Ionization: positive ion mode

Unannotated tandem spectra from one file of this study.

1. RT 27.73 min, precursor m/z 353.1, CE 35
<mz_values>296.7 224.9 288.9 335.0 227.0 314.8 244.8 308.9 242.7 344.2 225.9 293.0 336.2 201.8</mz_values>
<intensity_values>999 660 588 511 406 384 248 217 208 188 179 165 161 140</intensity_values>

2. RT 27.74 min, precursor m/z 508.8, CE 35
<mz_values>500.0 444.8 345.0 491.1 381.0 445.5 435.1 435.8 359.1 368.3</mz_values>
<intensity_values>999 208 92 82 67 42 42 41 32 32</intensity_values>

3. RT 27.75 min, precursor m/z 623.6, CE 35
<mz_values>606.5 605.7 344.2 431.2 332.1 263.1 403.3 326.1 350.3 235.1 614.1 343.4 420.4 257.2</mz_values>
<intensity_values>999 682 271 152 127 108 85 81 76 65 63 53 52 47</intensity_values>

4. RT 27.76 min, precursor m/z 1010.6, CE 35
<mz_values>992.3 928.2 937.0 995.2 945.8 937.6 872.8</mz_values>
<intensity_values>999 101 89 75 57 52 36</intensity_values>

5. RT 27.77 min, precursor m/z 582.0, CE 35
<mz_values>572.7 564.1 563.4 508.5 517.6 573.6 570.0 453.3</mz_values>
<intensity_values>999 165 132 130 126 78 34 32</intensity_values>

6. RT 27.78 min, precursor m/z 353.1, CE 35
<mz_values>296.9 288.9 224.8 226.9 242.8 244.8 343.8 278.9 216.0 353.0 229.0 314.9 201.9 244.1</mz_values>
<intensity_values>999 897 825 561 308 298 255 238 223 212 207 204 199 191</intensity_values>

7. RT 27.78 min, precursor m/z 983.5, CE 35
<mz_values>965.2 919.0 910.2 919.7 705.5 907.4 966.1 901.2 974.1 908.6</mz_values>
<intensity_values>999 186 175 112 108 95 61 38 34 32</intensity_values>

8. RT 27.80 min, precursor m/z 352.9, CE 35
<mz_values>224.8 296.7 289.0 335.1 226.9 242.8 244.7 314.9 293.0 308.8 278.8 285.0 216.1 344.6</mz_values>
<intensity_values>999 990 853 571 357 326 310 309 297 269 254 236 210 187</intensity_values>

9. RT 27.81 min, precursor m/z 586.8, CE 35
<mz_values>468.4 577.8 284.2 285.2 386.4 458.9 574.6 403.3 569.1 577.1 302.3 303.2 402.1 385.2</mz_values>
<intensity_values>999 658 566 555 534 521 495 461 443 426 423 415 347 323</intensity_values>

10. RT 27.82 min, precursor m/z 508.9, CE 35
<mz_values>500.0 444.8 345.1 435.0 381.1 491.4 490.6 435.8 358.9 445.5 398.6</mz_values>
<intensity_values>999 181 105 87 79 56 51 49 43 39 34</intensity_values>

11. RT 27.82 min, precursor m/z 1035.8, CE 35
<mz_values>1017.3 962.0 952.9 1018.2 953.6 1020.2 944.3 963.2 920.6 945.1 907.9 918.5 972.1 917.0</mz_values>
<intensity_values>999 921 379 158 134 110 63 61 58 48 47 47 42 39</intensity_values>

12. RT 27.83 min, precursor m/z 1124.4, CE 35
<mz_values>1106.8 1105.7 1009.9 960.6 1107.8 1002.4 977.6 995.7 1059.7 896.5 894.5 996.6 1061.1 987.1</mz_values>
<intensity_values>999 843 157 143 126 117 108 102 94 91 84 74 66 64</intensity_values>

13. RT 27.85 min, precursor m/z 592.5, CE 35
<mz_values>574.4 408.3 583.2 321.2 355.3 428.3 410.2 234.1 446.3 390.2 521.4 584.0 341.2 373.3</mz_values>
<intensity_values>999 565 425 227 201 189 145 127 127 117 108 108 103 94</intensity_values>

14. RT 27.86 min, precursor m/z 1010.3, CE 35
<mz_values>992.0 992.6 937.2 927.9 995.1 945.8 873.1 864.2 919.3 928.7 946.7 943.8 965.3 941.2</mz_values>
<intensity_values>999 583 225 160 139 78 64 48 48 48 39 35 33 31</intensity_values>

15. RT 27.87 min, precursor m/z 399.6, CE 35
<mz_values>214.9 325.8 384.4 335.2 343.0 339.6 272.0 232.5 288.6 331.1 324.9 390.7 389.7 289.7</mz_values>
<intensity_values>999 608 590 529 477 469 424 353 351 340 326 316 312 306</intensity_values>

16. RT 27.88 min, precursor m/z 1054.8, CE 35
<mz_values>1036.3 1037.3 1039.3 972.3 981.0 963.0 989.6 939.5 990.5 897.5 926.7 991.3 983.2 993.8</mz_values>
<intensity_values>999 328 272 266 244 100 76 68 67 56 55 51 50 48</intensity_values>

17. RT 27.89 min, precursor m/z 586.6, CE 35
<mz_values>468.4 577.1 386.3 284.2 285.3 568.4 403.3 303.3 302.2 385.3 577.8 574.6 402.1 522.2</mz_values>
<intensity_values>999 667 586 579 484 419 398 349 335 319 315 306 305 297</intensity_values>

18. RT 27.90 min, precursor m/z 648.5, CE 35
<mz_values>639.1 630.6 583.7 520.0 575.1 526.0 579.4 556.2 584.7 631.4 639.9 629.8 581.6 557.2</mz_values>
<intensity_values>999 646 286 267 262 250 242 230 220 212 200 177 145 136</intensity_values>

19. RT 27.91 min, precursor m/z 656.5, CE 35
<mz_values>647.8 638.6 644.1 647.0 533.9 528.0 454.5 637.8 592.6 639.6 587.8 582.1 583.1 275.1</mz_values>
<intensity_values>999 716 686 377 332 204 178 152 141 140 118 113 101 96</intensity_values>

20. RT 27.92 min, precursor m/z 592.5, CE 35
<mz_values>574.4 408.2 583.1 321.2 355.2 428.3 410.1 446.3 234.2 521.5 390.4 341.2 583.9 373.3</mz_values>
<intensity_values>999 598 511 243 210 196 164 142 124 112 94 92 80 75</intensity_values>

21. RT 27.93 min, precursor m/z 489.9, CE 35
<mz_values>349.4 340.5 471.4 384.8 343.3 227.1 480.8 355.2 385.4 472.4 375.7 307.2</mz_values>
<intensity_values>999 448 193 189 116 85 68 61 57 43 41 34</intensity_values>

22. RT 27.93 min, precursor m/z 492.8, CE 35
<mz_values>364.0 475.2 484.2 474.3 483.4 307.1 365.1 435.4 362.9 378.5 429.0 419.0 345.1 492.9</mz_values>
<intensity_values>999 792 790 677 585 583 542 539 376 353 347 334 323 309</intensity_values>

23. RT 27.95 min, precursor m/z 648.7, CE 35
<mz_values>630.4 636.5 639.2 567.8 583.8 575.3 555.7 520.1 323.9 480.3 585.0 574.2 498.0 588.1</mz_values>
<intensity_values>999 476 465 244 190 129 114 100 79 63 60 58 52 51</intensity_values>

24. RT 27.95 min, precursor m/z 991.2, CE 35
<mz_values>973.1 917.9 909.2 927.2 854.2 907.5 705.6 918.7</mz_values>
<intensity_values>999 125 114 60 51 50 46 39</intensity_values>

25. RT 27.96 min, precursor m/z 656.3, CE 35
<mz_values>647.2 638.2 534.0 639.2 643.9 528.1 648.2 612.8 592.4 646.5 644.6 582.2 542.2 594.5</mz_values>
<intensity_values>999 671 308 242 219 137 136 105 103 100 99 95 88 87</intensity_values>

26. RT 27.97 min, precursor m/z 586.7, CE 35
<mz_values>577.5 468.5 574.3 574.9 285.2 386.4 284.2 522.6 458.9 302.2 568.2 303.3 457.5 403.3</mz_values>
<intensity_values>999 768 650 621 531 490 438 364 347 346 325 308 304 303</intensity_values>

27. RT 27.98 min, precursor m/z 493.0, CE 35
<mz_values>435.6 307.0 475.2 365.0 484.1 418.9 431.3 363.0 345.1 483.2 492.8 418.2</mz_values>
<intensity_values>999 159 88 86 72 64 59 33 33 33 30 30</intensity_values>

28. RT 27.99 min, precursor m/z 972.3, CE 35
<mz_values>954.5 907.5 801.7 705.5 908.5 851.2 706.5 792.8 758.2 955.1 842.3 903.4 687.6 963.1</mz_values>
<intensity_values>999 468 400 375 318 217 140 99 97 74 72 59 56 55</intensity_values>

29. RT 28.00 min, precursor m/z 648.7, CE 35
<mz_values>638.8 639.6 630.3 631.1 521.0 584.4 605.0 575.1 520.1 537.9 629.6 588.7 563.7 533.8</mz_values>
<intensity_values>999 842 825 750 409 380 370 354 284 273 261 215 206 196</intensity_values>

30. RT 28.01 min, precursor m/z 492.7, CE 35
<mz_values>435.6 307.1 431.3 364.2 489.1 365.1 360.9 428.1 474.2 362.8 483.5 475.3</mz_values>
<intensity_values>999 118 88 71 38 36 35 35 33 32 31 31</intensity_values>
